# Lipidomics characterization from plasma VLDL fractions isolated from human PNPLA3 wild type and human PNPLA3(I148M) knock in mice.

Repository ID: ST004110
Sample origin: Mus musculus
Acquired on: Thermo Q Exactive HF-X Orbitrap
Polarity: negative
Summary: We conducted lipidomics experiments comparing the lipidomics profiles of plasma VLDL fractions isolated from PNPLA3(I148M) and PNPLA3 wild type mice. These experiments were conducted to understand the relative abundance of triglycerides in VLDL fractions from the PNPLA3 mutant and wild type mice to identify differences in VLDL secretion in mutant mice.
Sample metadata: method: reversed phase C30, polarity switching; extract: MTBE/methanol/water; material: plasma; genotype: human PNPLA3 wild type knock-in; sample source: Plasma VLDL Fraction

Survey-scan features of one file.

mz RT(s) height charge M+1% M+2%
457.1672 1179 8.2e4 - - -
455.4109 1179 7.1e4 - - -
456.8976 1179 6.0e4 - - -
386.1299 1179 8.7e4 - - -
315.0819 1179 7.5e4 - - -
540.8582 1180 9.6e4 - - -
552.9426 1180 9.5e4 - - -
238.9319 1180 8.7e4 - - -
496.4831 1180 7.4e4 - - -
654.8256 1181 1.1e5 - - -
337.9064 1181 7.9e4 - - -
384.0843 1181 6.7e4 - - -
238.0077 1181 5.0e4 - - -
208.0726 1182 8.2e4 - - -
758.9434 1182 8.1e4 - - -
568.8932 1182 7.7e4 - - -
743.5959 1183 9.7e4 - - -
399.9602 1183 7.0e4 - - -
653.6103 1183 4.9e4 - - -
294.9535 1186 1.4e5 - - -
266.9103 1186 1.0e5 - - -
257.1256 1186 8.5e4 - - -
554.5257 1186 7.7e4 - - -
482.9578 1186 1.1e5 - - -
756.9454 1186 9.9e4 - - -
656.8864 1186 8.1e4 - - -
471.4045 1186 8.1e4 - - -
510.8833 1186 5.6e4 - - -
393.9437 1186 5.6e4 - - -
273.1207 1188 9.6e4 - - -
719.5865 1188 7.1e4 - - -
489.9298 1188 5.7e4 - - -
341.1083 1189 7.1e4 - - -
454.4359 1189 5.8e4 - - -
536.8637 1190 1.0e5 - - -
840.9467 1190 1.0e5 - - -
244.1067 1190 9.3e4 - - -
701.5854 1191 1.1e5 - - -
362.9417 1191 8.3e4 - - -
227.0927 1191 6.1e4 - - -
269.1401 1191 5.8e4 - - -
736.5865 1192 1.0e5 - - -
248.8290 1192 8.9e4 - - -
229.1085 1192 8.6e4 - - -
580.5762 1192 8.5e4 - - -
472.9363 1192 8.0e4 - - -
656.8862 1193 9.7e4 - - -
709.6460 1193 9.5e4 - - -
414.1247 1193 8.5e4 - - -
552.5452 1193 1.2e5 - - -
292.0903 1193 9.8e4 - - -
468.4508 1193 8.6e4 - - -
372.1271 1193 8.5e4 - - -
300.9761 1193 7.4e4 - - -
213.0990 1193 6.7e4 - - -
315.1425 1193 5.6e4 - - -
342.0534 1194 7.1e4 - - -
212.9880 1195 8.4e4 - - -
246.9775 1195 7.8e4 - - -
227.1151 1195 7.3e4 - - -
439.8889 1196 7.3e4 - - -
500.9071 1196 7.1e4 - - -
609.5637 1196 6.9e4 - - -
228.9820 1196 5.5e4 - - -
798.6072 1197 1.4e5 - - -
425.4006 1197 1.2e5 - - -
397.3690 1197 1.1e5 - - -
315.0820 1198 9.3e4 - - -
550.9447 1198 8.8e4 - - -
497.4405 1199 8.8e4 - - -
304.1267 1199 8.6e4 - - -
467.9484 1199 7.0e4 - - -
348.8698 1199 5.6e4 - - -
250.9644 1200 1.1e5 - - -
221.1542 1200 5.5e4 - - -
264.9344 1200 1.0e5 - - -
793.6296 1200 9.1e4 - - -
609.5857 1200 8.7e4 - - -
427.1566 1201 7.8e4 - - -
510.4977 1201 7.4e4 - - -
303.9141 1202 1.5e5 - - -
731.6232 1202 1.1e5 - - -
250.1603 1202 1.0e5 - - -
253.0891 1202 8.2e4 - - -
362.9415 1202 7.3e4 - - -
346.9975 1202 5.4e4 - - -
362.8761 1203 1.4e5 - - -
621.6198 1203 1.1e5 - - -
525.4909 1204 7.8e4 - - -
276.1036 1204 6.1e4 - - -
246.1212 1204 6.1e4 - - -
239.1294 1204 5.8e4 - - -
224.9419 1205 1.7e5 - - -
581.5541 1207 1.3e5 - - -
553.5024 1207 1.2e5 - - -
521.9149 1207 1.0e5 - - -
232.9318 1207 1.2e5 - - -
249.1173 1207 1.1e5 - - -
225.8970 1208 1.0e5 - - -
707.6934 1208 8.0e4 - - -
246.9776 1208 7.6e4 - - -
654.8260 1208 7.4e4 - - -
285.9092 1208 6.7e4 - - -
840.9469 1208 6.7e4 - - -
454.4360 1208 5.7e4 - - -
568.8927 1209 8.7e4 - - -
253.0893 1209 7.2e4 - - -
249.0232 1210 1.6e5 - - -
581.5325 1210 1.1e5 - - -
372.1268 1210 7.8e4 - - -
213.0991 1210 7.3e4 - - -
486.9523 1210 7.3e4 - - -
534.9313 1210 7.2e4 - - -
529.4719 1210 7.1e4 - - -
300.9761 1211 8.1e4 - - -
743.5961 1211 7.9e4 - - -
594.5919 1211 7.8e4 - - -
244.1067 1211 7.2e4 - - -
384.9488 1212 1.6e5 - - -
496.4831 1212 9.8e4 - - -
262.9895 1212 8.3e4 - - -
613.5675 1212 7.5e4 - - -
344.0911 1212 7.2e4 - - -
399.1501 1212 7.0e4 - - -
286.1162 1212 6.5e4 - - -
514.4547 1213 9.2e4 - - -
588.8355 1213 8.5e4 - - -
315.1423 1213 6.3e4 - - -
334.8980 1213 6.0e4 - - -
346.9969 1213 5.8e4 - - -
329.1585 1214 1.4e5 - - -
457.1671 1214 7.4e4 - - -
649.6512 1214 6.4e4 - - -
317.9657 1214 9.4e4 - - -
238.9319 1214 8.9e4 - - -
492.8565 1215 1.0e5 - - -
249.1183 1215 9.7e4 - - -
719.5870 1215 8.8e4 - - -
348.8702 1215 8.6e4 - - -
267.0105 1215 6.6e4 - - -
553.5226 1216 9.5e4 - - -
737.5821 1216 7.3e4 - - -
635.6361 1217 1.0e5 - - -
229.1086 1217 5.6e4 - - -
204.9701 1218 1.2e5 - - -
852.9647 1218 8.6e4 - - -
724.6903 1219 9.6e4 - - -
296.9820 1219 8.4e4 - - -
550.9447 1219 6.4e4 - - -
367.9071 1220 1.0e5 - - -
609.5859 1220 8.2e4 - - -
266.9103 1220 8.0e4 - - -
608.6077 1220 6.0e4 - - -
538.9264 1221 9.6e4 - - -
793.6284 1221 8.5e4 - - -
250.1598 1221 8.3e4 - - -
426.9852 1221 7.2e4 - - -
508.8939 1221 6.3e4 - - -
301.5258 1221 6.1e4 - - -
472.9134 1221 5.9e4 - - -
248.8268 1222 1.0e5 - - -
230.0415 1222 8.8e4 - - -
247.7950 1222 8.0e4 - - -
257.1257 1222 8.8e4 - - -
794.9513 1222 8.4e4 - - -
345.9827 1223 8.5e4 - - -
540.5091 1223 8.2e4 - - -
400.1086 1223 7.0e4 - - -
496.4825 1223 6.0e4 - - -
506.8724 1223 5.9e4 - - -
249.2137 1224 1.2e5 - - -
525.4907 1224 6.3e4 - - -
248.7302 1225 2.0e5 - - -
249.2196 1225 9.5e4 - - -
228.9810 1225 5.8e4 - - -
273.1207 1226 9.2e4 - - -
654.8259 1226 8.0e4 - - -
348.8700 1227 9.2e4 - - -
269.1401 1227 7.9e4 - - -
221.1544 1227 7.7e4 - - -
798.6073 1228 1.2e5 - - -
231.0484 1228 7.9e4 - - -
626.5806 1228 7.2e4 - - -
457.1668 1228 6.3e4 - - -
854.9617 1228 5.7e4 - - -
375.1643 1228 1.0e5 - - -
442.8947 1228 9.4e4 - - -
286.0271 1228 8.1e4 - - -
276.1038 1228 6.8e4 - - -
492.8562 1229 1.1e5 - - -
807.7816 1229 8.5e4 - - -
341.1582 1229 6.2e4 - - -
249.0097 1230 1.4e5 - - -
514.4544 1230 1.3e5 - - -
371.9016 1230 1.1e5 - - -
536.9293 1230 1.0e5 - - -
342.0535 1230 9.6e4 - - -
426.9513 1230 9.0e4 - - -
426.9852 1230 8.0e4 - - -
524.5133 1230 7.9e4 - - -
